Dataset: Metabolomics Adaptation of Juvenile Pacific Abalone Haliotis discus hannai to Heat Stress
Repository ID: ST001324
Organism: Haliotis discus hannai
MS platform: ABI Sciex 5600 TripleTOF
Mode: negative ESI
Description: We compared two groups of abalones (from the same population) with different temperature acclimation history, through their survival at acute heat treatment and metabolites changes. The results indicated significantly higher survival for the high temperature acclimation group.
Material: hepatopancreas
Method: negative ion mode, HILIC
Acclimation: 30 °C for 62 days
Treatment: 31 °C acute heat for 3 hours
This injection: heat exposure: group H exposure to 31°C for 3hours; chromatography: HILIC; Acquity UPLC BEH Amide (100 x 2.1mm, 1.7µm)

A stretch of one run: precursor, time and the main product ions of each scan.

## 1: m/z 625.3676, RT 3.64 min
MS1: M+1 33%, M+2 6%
Peak m/z	intensity
79.9585	1714
113.0207	1714
118.9929	1714
119.9468	1714
143.9904	1714
152.9970	10000
155.0025	1714
171.0072	7998
201.0463	1714
222.9952	1999
241.0083	3999
254.0295	1999
259.0217	1999
309.2778	5999
315.0505	5999
333.0504	1999
495.1653	1999
496.3418	1714
499.8766	1714
502.1760	1714
505.0331	1714
505.2163	1714
514.2269	1999
519.1718	1714
521.1140	1714
525.1027	1714
535.2370	1714
537.2416	1714
545.2319	1714
558.2638	1714
559.2537	1714
562.2154	1714
565.2283	5999
567.2515	1714
607.2985	1999
623.3895	3999

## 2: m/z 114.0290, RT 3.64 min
Peak m/z	intensity
41.0164	8569
70.0321	8569
81.9576	10000

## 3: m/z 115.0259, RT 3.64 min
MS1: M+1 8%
Peak m/z	intensity
43.0019	10000
59.0093	10000
73.0367	8569
81.9525	8569

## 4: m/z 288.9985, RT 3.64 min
Peak m/z	intensity
43.0000	2159
57.9786	1080
59.0104	2159
61.9876	3240
79.9560	925
87.0520	1080
89.0299	3240
99.0803	925
101.0257	925
106.9842	925
115.0210	10000
116.9127	925
121.0714	925
127.0138	925
128.9853	925
134.0243	925
146.0330	925
146.9702	925
153.0161	1080
154.9518	2159
157.0281	1080
158.9942	925
166.0832	925
172.9700	1080
174.9811	3240
175.0853	925
180.9349	1080
185.0429	925
191.0164	925
192.9948	3240
198.9575	2159
202.0498	925
208.9473	1080
226.9684	2159
252.9667	4319
270.9693	1080

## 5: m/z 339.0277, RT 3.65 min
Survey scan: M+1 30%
Peak m/z	intensity
42.0005	2856
59.0147	6665
61.9909	6665
71.9884	2856
78.9214	2856
79.9560	2856
89.0219	2856
100.9509	2856
105.0669	2856
115.0120	2856
122.9808	6665
124.0068	2856
136.0099	3333
143.1166	2856
144.0748	2856
159.0155	2856
162.0280	3333
173.0125	2856
174.9031	2856
176.0573	2856
178.0112	3333
182.0197	3333
187.0421	3333
192.0297	6665
199.0170	3333
204.9848	2856
214.1573	2856
233.1476	2856
236.0231	3333
239.0532	2856
252.9801	2856
254.0273	10000
255.1259	2856
256.9316	2856
258.9810	2856
301.1540	3333

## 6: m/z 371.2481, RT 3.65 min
Peak m/z	intensity
59.0168	6665
71.0128	3333
73.0295	3333
74.0272	10000
78.9202	2856
79.9585	2856
87.0546	10000
89.0338	6665
101.0681	6665
104.0366	2856
105.0208	2856
112.9998	3333
114.0209	2856
122.9761	6665
142.0376	3333
143.1166	3333
145.0091	2856
146.0466	2856
149.0097	2856
153.1065	3333
183.1134	3333
197.0967	3333
200.1506	3333
208.1315	6665
244.9205	2856
254.0317	2856
256.2068	3333
261.0817	2856
267.1658	2856
269.0388	3333
270.1625	3333
277.1412	2856
280.9888	2856
311.2928	3333
327.2338	6665
339.2029	3333

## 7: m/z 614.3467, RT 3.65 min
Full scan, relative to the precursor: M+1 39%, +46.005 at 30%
Peak m/z	intensity
61.9909	2000
71.0128	1714
122.9777	1714
143.9820	1714
170.0566	1714
187.0440	6001
201.0323	1714
222.0120	2000
226.1076	2000
228.9778	1714
241.1676	1714
256.1978	1714
259.0511	2000
262.0089	1714
267.0716	1714
303.2281	1714
308.9887	1714
311.2829	1714
352.1513	3999
369.1799	10000
374.1540	2000
437.2092	1714
448.1816	2000
452.2697	2000
456.9019	1714
464.0155	1714
466.1764	2000
472.9244	1714
483.0447	1714
487.4684	1714
490.9403	1714
492.4391	1714
494.0121	1714
494.2245	1714
596.2876	2000
614.3420	6001

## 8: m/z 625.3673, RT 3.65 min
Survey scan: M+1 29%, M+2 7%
Peak m/z	intensity
78.9714	1714
119.9437	1714
124.0021	1714
152.9918	10000
174.0103	1714
179.9967	1714
187.0325	4000
188.0506	1714
217.0047	1714
222.9931	2000
241.0214	2000
254.0138	1714
259.0126	1714
261.1180	1714
261.9930	1714
262.9766	1714
268.0647	1714
309.2729	4000
314.2354	1714
315.0505	4000
319.2299	1714
369.1826	2000
402.9299	1714
419.1866	1714
427.1943	1714
430.9698	1714
450.9467	1714
479.0778	1714
500.3605	1714
502.2358	1714
505.2227	1714
515.2056	2000
565.2016	2000
565.4288	4000
589.3452	2000
623.3965	4000

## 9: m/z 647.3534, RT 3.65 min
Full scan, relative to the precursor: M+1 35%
Peak m/z	intensity
94.9200	814
115.0165	814
152.9935	10000
154.0400	814
157.0334	814
171.0072	814
186.0479	814
187.0440	950
195.0757	814
199.9976	814
222.9952	950
241.0149	3800
255.0406	814
268.9904	814
300.1623	814
315.0480	3800
316.0516	814
328.9724	814
331.2806	2850
463.2650	814
477.9988	814
485.2710	814
487.2512	814
508.1899	814
521.9034	814
526.9818	814
527.1108	814
551.2006	814
557.1586	814
559.2604	814
560.1381	814
561.1862	814
565.2150	950
566.3983	814
625.3278	6558
645.2299	1900

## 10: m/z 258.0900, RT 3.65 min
Peak m/z	intensity
57.0364	4285
59.0146	10000
61.9876	4285
71.0175	4285
73.0258	4285
83.0130	10000
84.0134	4285
88.0394	4285
89.0231	10000
108.0157	4285
113.0087	4285
115.0179	4285
122.0614	4285
130.0647	5000
134.0095	4285
154.0136	4285
158.0209	4285
160.0572	4285
168.0794	4285
174.0268	4285
174.9847	4285
178.0129	4285
202.0097	4285
211.0467	4285
215.0258	4285
230.9274	5000

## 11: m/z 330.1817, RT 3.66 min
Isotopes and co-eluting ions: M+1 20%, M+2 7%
Peak m/z	intensity
42.0041	322
59.0114	376
61.9876	10000
62.8848	322
63.0041	322
83.0501	322
88.0407	322
89.0245	751
90.0350	322
95.9537	322
111.0053	376
114.0253	376
115.0179	322
122.9729	751
130.0551	322
141.0894	322
142.9988	322
148.0436	322
153.1081	322
158.9958	322
163.0562	322
165.0668	322
172.0211	376
173.9804	376
182.0840	376
192.0003	376
196.9939	322
200.1365	376
201.1278	376
202.1315	322
207.7685	322
211.0998	376
214.1612	376
252.1669	751
294.1037	376
300.1571	376

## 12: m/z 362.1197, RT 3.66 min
Peak m/z	intensity
41.0001	2142
42.0023	2142
61.9909	7500
78.9638	2142
80.9112	2142
81.0504	2142
94.9816	2142
95.9578	2142
100.0786	2142
105.9820	2142
108.0113	2142
122.9791	2500
124.0098	5000
136.9669	2142
140.9693	2142
142.9971	2142
150.0303	2500
151.0890	2142
166.0179	5000
171.9530	2142
207.9894	2142
210.0862	2142
215.0506	2142
218.9860	2142
232.0714	2500
243.9689	2142
249.9847	2142
257.0575	2142
273.1385	2142
274.0939	10000
274.9182	2142
275.0743	2500
280.0988	2142
281.1959	2142
299.9745	2142
304.0285	2142

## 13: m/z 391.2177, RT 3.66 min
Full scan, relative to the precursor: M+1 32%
Peak m/z	intensity
42.0023	2856
59.0135	10000
61.9887	10000
73.0342	3333
79.9572	3333
100.0393	6667
122.9744	10000
130.0888	6667
141.1028	6667
160.0732	3333
169.0994	3333
172.9680	3333
186.0630	3333
187.1130	6667
214.9805	6667
217.0004	6667
220.1167	2856
222.0767	2856
227.0063	3333
230.9915	2856
232.9993	2856
243.9952	2856
248.9858	2856
258.9423	3333
259.1187	2856
260.0742	2856
271.0245	2856
273.1571	10000
274.0916	2856
279.0156	3333
283.0133	2856
290.2004	2856
300.9781	2856
301.1464	2856
347.2001	3333
355.2166	3333

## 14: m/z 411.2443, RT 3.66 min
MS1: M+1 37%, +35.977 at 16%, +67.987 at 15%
Peak m/z	intensity
59.0135	5000
61.9865	4285
78.9163	4285
83.9902	4285
88.0381	10000
89.0271	5000
96.9585	4285
123.9723	4285
125.0338	4285
127.0533	10000
128.0325	5000
133.0336	4285
136.9439	4285
139.9350	4285
152.0371	5000
154.0293	10000
155.9977	4285
184.9662	5000
186.9843	5000
187.1092	5000
208.9654	5000
233.0722	5000
247.0052	5000
252.9754	4285
254.0919	4285
260.9088	4285
267.1357	5000
269.0432	4285
278.2064	5000
281.1087	4285
282.2479	4285
286.1664	4285
298.9240	4285
328.9695	5000
330.9810	4285
406.9904	10000

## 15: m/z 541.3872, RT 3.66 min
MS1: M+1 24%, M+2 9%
Peak m/z	intensity
61.9887	6001
80.9138	1714
89.0231	10000
96.8990	1714
121.9403	1714
136.0524	1714
136.9669	1714
140.0281	1714
144.0797	1714
145.0174	1714
189.0461	1714
217.0418	1714
222.9739	1714
267.0760	1714
269.2091	1714
270.1576	1714
283.1410	1714
284.0877	1714
290.1119	1714
302.0274	1714
307.1287	1714
310.9678	1714
317.1440	1714
329.2346	1714
332.0583	1714
352.6521	1714
358.2478	1714
392.0088	1714
406.8997	1714
410.0580	1714
429.2178	1714
439.0972	1714
451.2895	2000
454.1151	1714
457.0877	1714
523.0850	2000

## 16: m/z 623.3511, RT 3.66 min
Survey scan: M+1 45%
Peak m/z	intensity
61.9854	2857
89.0245	3335
110.9802	2857
122.9713	3335
123.9801	2857
135.0266	2857
152.0406	3335
152.9968	10000
153.9979	2857
155.0146	3335
161.0455	2857
171.0071	2857
187.0208	3335
231.0001	3335
241.0081	3335
307.2666	6671
315.0477	10000
475.2279	2857
481.0479	3335
487.0987	2857
495.1617	2857
496.9708	2857
500.1746	2857
501.1745	2857
502.9504	3335
510.9842	2857
512.9238	2857
528.2272	3335
530.2640	2857
531.2288	2857
533.0312	2857
535.2007	2857
541.1863	2857
541.3138	2857
542.0988	2857
560.2838	3335

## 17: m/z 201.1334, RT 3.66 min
Peak m/z	intensity
43.0212	533
59.0125	10000
82.0669	533
88.0420	799
89.0258	6567
113.0460	533
127.0248	533
157.1319	533

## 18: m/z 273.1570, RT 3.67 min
Peak m/z	intensity
41.9996	814
43.0009	698
45.9965	698
59.0135	10000
61.9909	698
71.0222	698
82.0338	698
84.0417	698
85.0328	698
87.0034	814
88.0381	814
89.0258	814
96.0432	698
100.0365	814
110.0347	698
112.0739	698
112.9863	698
115.0194	698
121.0419	698
125.9926	698
127.0818	814
128.0357	4070
130.0519	814
135.0560	698
137.0722	698
138.0513	814
144.9886	698
147.0382	698
155.1126	698
157.0139	698
157.1301	698
159.0756	698
169.0921	814
181.0708	814
195.1461	814
199.0684	814

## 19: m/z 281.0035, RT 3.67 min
Peak m/z	intensity
42.0005	10000
42.9991	398
45.9937	398
58.0310	398
59.0168	464
61.9865	1392
65.0143	398
68.9928	464
72.0062	398
78.9201	928
80.9201	464
85.0042	398
88.0407	398
89.0258	464
95.0268	398
106.0399	398
111.0098	398
112.9878	398
116.9490	464
123.0602	398
123.9707	398
126.9013	398
130.0503	398
134.0486	398
139.0421	464
151.0251	398
157.0896	398
166.0849	464
167.0825	398
183.0143	398
190.9851	398
193.9681	1857
197.1201	398
203.0456	398
219.9812	464
224.0707	464

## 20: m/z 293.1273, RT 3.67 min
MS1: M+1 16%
Peak m/z	intensity
41.9978	1440
58.0342	1440
59.0114	1680
61.9898	3359
71.0127	1680
79.9597	1440
84.0417	1680
87.0624	1680
89.0245	3359
91.0151	1440
93.0386	1680
96.9585	1680
101.0779	1680
108.0215	1440
111.0394	1440
119.0541	1680
121.0419	1440
124.0098	1440
125.0102	1440
128.0246	1440
129.0650	3359
130.9927	1680
140.9843	1440
142.0693	1440
163.0401	1680
180.0719	1680
199.0703	1440
201.0003	5039
203.0276	3359
207.1148	6719
208.0320	3359
218.0906	1680
220.1480	10000
221.0037	1680
221.1479	8398
236.1136	3359

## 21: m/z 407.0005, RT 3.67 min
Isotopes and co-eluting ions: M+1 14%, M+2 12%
Peak m/z	intensity
42.0005	814
45.9918	814
59.0103	814
61.9887	1900
71.0163	814
79.9559	950
89.0298	950
120.9986	950
122.9807	950
136.9423	4751
152.0475	950
153.0351	950
154.9988	3801
178.9516	2851
208.9572	10000
220.1459	950
237.1425	814
241.0037	814
242.9514	814
244.9796	814
250.7474	814
267.0736	814
269.0247	1900
269.1538	814
274.9391	950
286.0404	814
286.1616	814
288.1143	814
290.9574	814
302.1104	814
314.1454	950
317.0914	814
324.9394	814
346.9435	950
371.2318	1900
388.9652	950

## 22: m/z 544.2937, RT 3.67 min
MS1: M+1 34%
Peak m/z	intensity
78.9575	452
152.0388	3918
152.9951	10000
171.0071	452
457.2319	9780

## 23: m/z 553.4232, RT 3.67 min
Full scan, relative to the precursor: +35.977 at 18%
Peak m/z	intensity
41.9959	682
78.9600	795
100.9409	795
122.9744	1591
141.0126	682
152.0388	2386
152.9968	3977
154.0573	682
201.1258	682
219.0650	682
223.0033	682
240.1275	795
240.8881	682
241.7395	682
260.0742	682
404.9885	682
415.9698	682
420.1937	682
423.1978	682
431.7662	682
434.9051	682
435.0458	795
436.2191	682
439.2180	682
440.9957	682
445.1013	682
453.1902	682
454.2109	682
457.2349	10000
462.7717	682
463.2192	682
465.2327	682
466.2881	795
490.2923	795
535.2657	795
544.2834	795

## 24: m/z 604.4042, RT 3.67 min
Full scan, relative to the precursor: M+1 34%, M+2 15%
Peak m/z	intensity
152.0371	10000

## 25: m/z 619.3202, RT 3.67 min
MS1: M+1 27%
Peak m/z	intensity
152.9951	10000
241.0102	2633
303.2302	5227
315.0427	5155

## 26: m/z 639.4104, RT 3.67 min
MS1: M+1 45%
Peak m/z	intensity
152.9933	511
187.0381	473
303.2326	443
619.2869	10000

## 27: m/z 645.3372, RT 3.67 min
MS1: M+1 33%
Peak m/z	intensity
78.9625	638
152.0423	638
152.9951	10000
171.0107	638
223.0012	958
241.0124	4802
285.2542	638
315.0452	6391
329.2423	5882
333.0552	958

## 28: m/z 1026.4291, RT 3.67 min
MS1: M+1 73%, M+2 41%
Peak m/z	intensity
152.9968	406
315.0452	406
329.2397	406
645.2970	10000
990.4185	1672
1023.2048	406

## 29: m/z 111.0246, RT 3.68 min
Peak m/z	intensity
41.0002	2856
41.9996	10000
45.9956	2856
57.9775	10000
68.0124	2856
96.0322	2856

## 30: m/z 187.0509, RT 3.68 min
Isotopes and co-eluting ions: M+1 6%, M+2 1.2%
Peak m/z	intensity
43.0000	821
71.0140	325
115.0195	10000

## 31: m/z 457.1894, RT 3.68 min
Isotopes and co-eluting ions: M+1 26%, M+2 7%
Peak m/z	intensity
61.9887	10000
79.9547	557
115.0210	2101
122.9745	557
152.0407	557
152.9935	6147
187.0421	835
217.0068	557
413.3060	557

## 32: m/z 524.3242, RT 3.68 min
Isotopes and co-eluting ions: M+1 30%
Peak m/z	intensity
78.9589	638
81.9524	319
152.0389	2952
152.9952	5830
154.0382	1159
171.0054	319
371.2321	479
437.2649	10000

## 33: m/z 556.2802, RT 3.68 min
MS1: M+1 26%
Peak m/z	intensity
78.9589	969
171.0054	10000
437.2620	354

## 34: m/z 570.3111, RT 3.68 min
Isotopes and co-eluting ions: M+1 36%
Peak m/z	intensity
61.9887	371
78.9626	742
101.0229	318
112.9610	318
117.9222	318
120.0114	318
121.9900	318
138.9825	318
144.0275	318
152.0372	3145
152.9952	6396
153.8202	371
154.0329	742
171.0054	2942
240.0188	371
259.0646	371
329.2629	371
355.1639	371
415.2396	318
417.2092	371
417.9415	318
433.2600	318
469.2336	318
472.2277	318
482.2079	318
483.0384	318
483.2453	10000
483.4925	318
484.2529	371
488.0269	318
489.1638	318
490.2709	318
507.2271	371
510.3050	371
526.2819	371
552.2732	371

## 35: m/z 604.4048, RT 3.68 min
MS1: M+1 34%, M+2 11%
Peak m/z	intensity
152.0372	10000

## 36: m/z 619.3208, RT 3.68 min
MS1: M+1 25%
Peak m/z	intensity
152.9952	10000
241.0126	2216
303.2304	6696
315.0479	4748

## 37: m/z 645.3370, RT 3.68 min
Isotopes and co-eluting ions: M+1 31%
Peak m/z	intensity
152.9935	374
303.2353	491
619.2839	10000

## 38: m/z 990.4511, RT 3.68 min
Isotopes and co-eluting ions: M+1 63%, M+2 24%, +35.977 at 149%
Peak m/z	intensity
136.0853	428
152.9987	999
154.0312	428
210.9550	428
241.0061	428
305.0980	428
315.0430	999
329.2476	1498
330.0156	428
330.2480	428
370.1390	428
451.0272	428
475.3325	428
492.1802	499
548.3963	428
551.9463	428
607.3295	428
611.9825	499
619.2944	428
621.3139	428
626.0061	428
642.0032	428
645.3082	10000
696.2058	428
764.2033	428
793.3878	428
794.2707	428
810.1958	428
829.3559	428
833.0671	428
837.3071	499
870.2373	428
871.1869	428
893.1118	428
930.3618	499
946.3626	1498

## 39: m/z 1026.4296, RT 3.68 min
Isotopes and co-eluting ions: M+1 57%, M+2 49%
Peak m/z	intensity
152.0372	1390
153.0334	1390
338.1269	1390
461.3402	1390
545.2842	1390
569.8951	1390
573.1977	1390
578.6780	1390
619.2979	1390
620.2845	1390
632.4359	1390
640.1494	1390
653.3223	1390
701.2988	1390
730.2585	1390
781.2744	1390
791.0975	1390
792.2126	1390
837.2014	1390
841.2399	1390
845.9378	1390
851.1203	1390
900.3710	1390
916.2236	1390
934.1033	1390
936.2177	1621
936.7509	1390
946.3713	3243
952.6762	1390
962.2993	1390
963.5160	1390
966.1743	1621
966.2879	1621
972.7859	1390
984.3784	1390
990.3927	10000

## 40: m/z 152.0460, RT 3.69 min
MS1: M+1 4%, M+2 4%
Peak m/z	intensity
79.9585	10000
